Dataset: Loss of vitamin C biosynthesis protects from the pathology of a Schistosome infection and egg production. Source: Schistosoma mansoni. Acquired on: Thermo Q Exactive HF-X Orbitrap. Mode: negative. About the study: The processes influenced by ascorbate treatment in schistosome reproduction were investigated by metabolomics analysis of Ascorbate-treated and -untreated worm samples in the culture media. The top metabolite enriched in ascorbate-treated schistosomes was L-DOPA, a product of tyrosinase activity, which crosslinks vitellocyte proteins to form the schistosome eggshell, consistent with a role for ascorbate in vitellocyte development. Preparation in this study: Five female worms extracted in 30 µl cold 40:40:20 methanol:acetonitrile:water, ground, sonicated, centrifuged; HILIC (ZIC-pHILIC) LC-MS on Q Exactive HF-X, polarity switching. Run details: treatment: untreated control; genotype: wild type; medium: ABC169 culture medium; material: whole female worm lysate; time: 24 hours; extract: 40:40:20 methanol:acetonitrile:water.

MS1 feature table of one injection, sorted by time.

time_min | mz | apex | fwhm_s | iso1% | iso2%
9.57 | 165.015 | 3.4e5 | 18 | - | -
9.57 | 71.014 | 3.3e5 | 6 | - | -
9.57 | 154.947 | 2.8e5 | 31 | - | -
9.57 | 232.979 | 1.5e5 | 31 | - | -
9.57 | 91.030 | 1.5e5 | 7 | - | -
9.57 | 582.251 | 1.2e5 | 14 | - | -
9.57 | 316.962 | 1.1e5 | 23 | - | -
9.57 | 134.036 | 1.1e5 | 17 | - | -
9.57 | 132.057 | 1.1e5 | 17 | - | -
9.57 | 107.025 | 1.0e5 | 8 | - | -
9.57 | 132.868 | 9.5e4 | 14 | - | -
9.59 | 535.037 | 4.6e5 | 14 | - | -
9.59 | 165.058 | 4.3e5 | 12 | - | -
9.59 | 355.088 | 1.5e5 | 12 | - | -
9.61 | 311.001 | 2.1e5 | 7 | - | -
9.61 | 194.997 | 1.6e5 | 9 | - | -
9.61 | 283.258 | 1.2e5 | 26 | - | -
9.63 | 259.019 | 1.1e5 | 8 | - | -
9.63 | 101.026 | 1.1e5 | 6 | - | -
9.65 | 362.051 | 9.8e5 | 13 | 11 | -
9.65 | 201.965 | 3.6e5 | 9 | - | -
9.65 | 210.008 | 1.9e5 | 12 | - | -
9.65 | 587.029 | 1.6e5 | 10 | - | -
9.67 | 565.047 | 1.7e6 | 14 | 17 | 4
9.67 | 208.935 | 3.3e5 | 13 | - | -
9.67 | 341.025 | 1.3e5 | 10 | - | -
9.67 | 199.001 | 1.1e5 | 17 | - | -
9.69 | 337.000 | 2.1e5 | 10 | - | -
9.69 | 372.141 | 1.6e5 | 16 | - | -
9.69 | 255.225 | 1.4e5 | 31 | - | -
9.69 | 357.000 | 1.4e5 | 9 | - | -
9.69 | 210.932 | 1.4e5 | 13 | - | -
9.69 | 200.973 | 1.1e5 | 10 | - | -
9.71 | 78.959 | 1.6e6 | 5 | - | -
9.71 | 536.112 | 4.7e5 | 10 | 20 | -
9.71 | 237.091 | 4.6e5 | 5 | - | -
9.71 | 255.159 | 1.3e5 | 5 | - | -
9.73 | 182.997 | 3.0e5 | 16 | - | -
9.75 | 336.899 | 1.2e5 | 15 | - | -
9.75 | 262.955 | 1.0e5 | 7 | - | -
9.77 | 101.061 | 2.1e6 | 21 | - | -
9.77 | 255.157 | 1.6e5 | 38 | - | -
9.77 | 346.126 | 1.0e5 | 14 | - | -
9.79 | 164.980 | 3.7e5 | 26 | - | -
9.79 | 255.230 | 3.0e5 | 21 | - | -
9.79 | 283.259 | 1.5e5 | 36 | - | -
9.82 | 94.981 | 3.2e6 | 24 | - | -
9.82 | 245.995 | 2.2e6 | 8 | - | -
9.82 | 237.091 | 6.9e5 | 5 | - | -
9.82 | 165.058 | 3.7e5 | 16 | 10 | -
9.82 | 152.986 | 3.1e5 | 8 | - | -
9.82 | 275.089 | 1.2e5 | 10 | - | -
9.82 | 259.013 | 1.1e5 | 14 | - | -
9.82 | 234.914 | 1.0e5 | 13 | - | -
9.84 | 137.940 | 2.8e5 | 32 | - | -
9.84 | 267.978 | 1.5e5 | 10 | - | -
9.84 | 185.963 | 1.1e5 | 7 | - | -
9.86 | 136.048 | 1.2e5 | 23 | - | -
9.88 | 135.945 | 6.2e5 | 84 | - | -
9.88 | 625.186 | 1.8e5 | 13 | - | -
9.88 | 505.774 | 1.5e5 | 7 | - | -
9.88 | 346.056 | 1.5e5 | 26 | - | -
9.88 | 318.094 | 1.4e5 | 17 | - | -
9.88 | 281.464 | 1.1e5 | 14 | - | -
9.90 | 200.986 | 1.0e5 | 9 | - | -
9.92 | 549.939 | 2.5e5 | 17 | - | -
9.92 | 535.950 | 1.8e5 | 13 | - | -
9.92 | 528.457 | 1.7e5 | 11 | 42 | -
9.92 | 103.040 | 1.1e5 | 9 | - | -
9.92 | 513.974 | 1.1e5 | 14 | - | -
9.92 | 508.996 | 1.0e5 | 11 | - | -
9.92 | 312.468 | 9.6e4 | 10 | - | -
9.94 | 243.062 | 2.3e5 | 21 | - | -
9.94 | 119.037 | 2.3e5 | 8 | - | -
9.94 | 506.010 | 1.9e5 | 10 | - | -
9.94 | 506.202 | 1.8e5 | 16 | - | -
9.94 | 264.976 | 1.4e5 | 15 | - | -
9.94 | 506.006 | 1.3e5 | 10 | - | -
9.94 | 781.458 | 1.2e5 | 11 | 72 | -
9.94 | 90.971 | 1.2e5 | 14 | - | -
9.94 | 141.019 | 1.1e5 | 18 | - | -
9.94 | 545.968 | 1.0e5 | 14 | - | -
9.96 | 301.475 | 5.9e5 | 9 | - | -
9.96 | 392.903 | 5.6e5 | 13 | 11 | 15
9.96 | 106.041 | 5.0e5 | 8 | - | -
9.96 | 517.474 | 4.1e5 | 13 | 58 | -
9.96 | 261.073 | 2.8e5 | 21 | - | -
9.96 | 565.955 | 2.8e5 | 10 | - | -
9.96 | 255.229 | 2.2e5 | 13 | - | -
9.96 | 547.944 | 1.4e5 | 11 | - | -
9.96 | 252.992 | 1.4e5 | 11 | - | -
9.96 | 583.966 | 1.3e5 | 11 | - | -
9.96 | 792.447 | 1.3e5 | 10 | 60 | -
9.96 | 260.862 | 1.2e5 | 11 | - | -
9.98 | 201.025 | 1.7e6 | 17 | 7 | 13
9.98 | 516.973 | 1.6e6 | 11 | 15 | -
9.98 | 527.957 | 1.6e6 | 14 | 20 | 12
9.98 | 527.970 | 1.4e6 | 18 | 11 | -
9.98 | 217.003 | 1.2e6 | 16 | 6 | -
9.98 | 264.474 | 1.1e6 | 13 | - | -
9.98 | 543.944 | 7.4e5 | 17 | 11 | -
9.98 | 174.992 | 6.8e5 | 15 | - | -
9.98 | 311.469 | 5.8e5 | 14 | 22 | -
9.98 | 603.956 | 5.7e5 | 10 | - | -
9.98 | 132.982 | 3.4e5 | 17 | - | -
9.98 | 625.935 | 3.3e5 | 17 | 24 | -
9.98 | 524.961 | 2.6e5 | 9 | - | -
9.98 | 505.778 | 2.2e5 | 11 | - | -
9.98 | 202.026 | 2.1e5 | 13 | - | -
9.98 | 546.942 | 1.7e5 | 14 | - | -
9.98 | 408.012 | 1.6e5 | 17 | - | -
9.98 | 225.400 | 1.6e5 | 16 | - | -
9.98 | 236.992 | 1.4e5 | 9 | - | -
9.98 | 506.194 | 1.2e5 | 16 | - | -
9.98 | 278.952 | 1.2e5 | 16 | - | -
9.98 | 1034.954 | 1.2e5 | 9 | - | -
10.00 | 101.061 | 2.0e6 | 14 | - | -
10.00 | 134.047 | 1.5e6 | 100 | 5 | -
10.00 | 252.491 | 1.1e6 | 13 | - | -
10.00 | 294.484 | 7.1e5 | 11 | - | -
10.00 | 609.961 | 4.3e5 | 16 | 25 | -
10.00 | 375.116 | 3.6e5 | 23 | 18 | -
10.01 | 291.083 | 6.1e5 | 20 | - | -
10.01 | 338.067 | 2.3e5 | 10 | - | -
10.01 | 240.970 | 1.3e5 | 21 | - | -
10.03 | 402.995 | 2.0e6 | 14 | 11 | 3
10.03 | 549.952 | 2.5e5 | 23 | - | -
10.03 | 283.260 | 1.5e5 | 12 | - | -
10.03 | 253.217 | 1.4e5 | 10 | - | -
10.03 | 480.972 | 1.2e5 | 7 | - | -
10.03 | 647.916 | 9.8e4 | 20 | - | -
10.05 | 94.981 | 2.6e6 | 21 | - | -
10.05 | 229.047 | 7.8e5 | 9 | 11 | -
10.05 | 113.035 | 2.7e5 | 15 | - | -
10.05 | 308.978 | 2.6e5 | 10 | - | -
10.05 | 565.926 | 2.2e5 | 25 | - | -
10.05 | 211.001 | 1.6e5 | 8 | - | -
10.07 | 247.057 | 1.3e6 | 9 | 11 | -
10.07 | 304.079 | 2.8e5 | 9 | - | -
10.07 | 742.068 | 1.9e5 | 11 | - | -
10.07 | 620.020 | 1.0e5 | 16 | - | -
10.09 | 611.145 | 5.2e5 | 12 | 21 | -
10.09 | 305.069 | 3.0e5 | 14 | 30 | -
10.09 | 165.016 | 2.0e5 | 13 | - | -
10.09 | 239.060 | 1.0e5 | 58 | - | -
10.11 | 345.094 | 1.1e5 | 13 | - | -
10.13 | 101.061 | 2.0e6 | 13 | - | -
10.15 | 179.014 | 5.9e5 | 13 | - | -
10.15 | 361.100 | 2.5e5 | 13 | - | -
10.17 | 172.958 | 1.5e6 | 15 | - | -
10.17 | 232.925 | 3.6e5 | 5 | - | -
10.17 | 236.023 | 3.6e5 | 10 | - | -
10.17 | 237.091 | 3.4e5 | 5 | - | -
10.17 | 154.947 | 2.7e5 | 14 | - | -
10.17 | 165.015 | 2.7e5 | 14 | - | -
10.17 | 232.979 | 2.0e5 | 18 | - | -
10.17 | 554.123 | 1.1e5 | 14 | - | -
10.19 | 156.991 | 1.2e6 | 40 | - | -
10.19 | 208.935 | 3.8e5 | 13 | - | -
10.19 | 203.056 | 1.1e5 | 13 | - | -
10.21 | 114.056 | 3.0e6 | 12 | - | -
10.21 | 165.058 | 3.0e5 | 10 | - | -
10.21 | 210.932 | 1.6e5 | 12 | - | -
10.21 | 246.981 | 1.0e5 | 14 | - | -
10.23 | 184.986 | 2.1e6 | 6 | - | -
10.23 | 154.062 | 1.5e6 | 16 | - | -
10.23 | 588.075 | 1.1e6 | 12 | 18 | 5
10.23 | 179.014 | 6.4e5 | 5 | - | -
10.23 | 181.009 | 1.9e5 | 17 | - | -
10.23 | 406.902 | 1.6e5 | 17 | - | -
10.23 | 336.898 | 1.4e5 | 23 | - | -
10.23 | 328.925 | 1.3e5 | 20 | - | -
10.23 | 610.057 | 1.2e5 | 7 | - | -
10.25 | 275.089 | 1.2e6 | 13 | 13 | -
10.25 | 402.011 | 3.6e5 | 12 | - | -
10.25 | 139.007 | 1.6e5 | 43 | - | -
10.25 | 138.020 | 1.5e5 | 104 | - | -
10.26 | 194.906 | 4.8e5 | 22 | - | -
10.26 | 83.025 | 3.4e5 | 7 | - | -
10.26 | 165.023 | 2.4e5 | 17 | - | -
10.26 | 206.967 | 1.5e5 | 16 | - | -
10.26 | 170.833 | 1.2e5 | 5 | - | -
10.26 | 348.105 | 1.1e5 | 17 | - | -
10.28 | 101.061 | 2.1e6 | 7 | - | -
10.28 | 168.989 | 1.3e6 | 59 | - | -
10.28 | 440.132 | 1.8e5 | 13 | - | -
10.28 | 272.883 | 1.2e5 | 20 | - | -
10.30 | 261.073 | 5.1e5 | 8 | - | -
10.30 | 262.963 | 4.0e5 | 8 | - | -
10.30 | 96.977 | 1.5e5 | 5 | - | -
10.30 | 243.062 | 1.3e5 | 9 | - | -
10.30 | 340.940 | 1.0e5 | 7 | - | -
10.32 | 288.959 | 3.5e5 | 8 | - | -
10.32 | 164.980 | 3.3e5 | 18 | - | -
10.32 | 291.083 | 2.4e5 | 9 | - | -
10.32 | 226.942 | 1.6e5 | 9 | - | -
10.32 | 119.011 | 1.5e5 | 21 | - | -
10.32 | 366.937 | 1.2e5 | 9 | - | -
10.34 | 270.925 | 5.8e5 | 8 | - | -
10.34 | 288.950 | 3.9e5 | 8 | - | -
